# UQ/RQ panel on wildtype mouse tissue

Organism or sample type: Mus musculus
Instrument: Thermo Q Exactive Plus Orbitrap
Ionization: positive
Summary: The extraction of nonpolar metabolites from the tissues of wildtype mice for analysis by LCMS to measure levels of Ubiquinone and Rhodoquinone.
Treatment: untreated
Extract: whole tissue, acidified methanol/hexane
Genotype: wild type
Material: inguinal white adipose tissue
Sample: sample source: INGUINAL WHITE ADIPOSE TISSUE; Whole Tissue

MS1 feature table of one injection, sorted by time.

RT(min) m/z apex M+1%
5.91 656.5 1.3e4 -
5.91 869.2 1.3e4 -
5.91 660.7 1.2e4 -
5.91 640.4 1.1e4 -
5.91 831.6 1.0e4 -
5.92 602.5 1.9e4 -
5.92 792.7 1.8e4 -
5.92 986.7 1.6e4 -
5.92 903.2 1.4e4 -
5.92 758.6 1.2e4 -
5.94 936.2 2.8e4 73
5.94 621.6 2.6e4 -
5.94 797.7 2.6e4 72
5.94 829.6 1.0e4 -
5.95 771.6 2.9e4 60
5.95 960.7 2.5e4 -
5.95 687.4 1.5e4 -
5.95 793.7 1.1e4 -
5.96 628.5 2.8e4 -
5.96 787.6 2.3e4 -
5.96 659.5 1.8e4 -
5.96 673.5 1.5e4 -
5.96 656.5 1.4e4 -
5.96 862.7 1.2e4 -
5.96 626.6 9.7e3 -
5.97 897.2 1.4e4 -
5.97 643.4 1.0e4 -
5.98 621.4 3.2e4 -
5.98 657.5 2.8e4 -
5.98 923.2 2.4e4 -
5.98 629.5 2.2e4 -
5.98 864.7 1.8e4 -
5.98 829.6 1.3e4 -
5.98 703.5 1.2e4 -
5.98 833.6 1.0e4 -
5.98 668.6 1.0e4 -
5.99 686.4 3.7e4 -
5.99 631.5 2.3e4 -
5.99 852.7 2.0e4 -
5.99 773.6 1.7e4 -
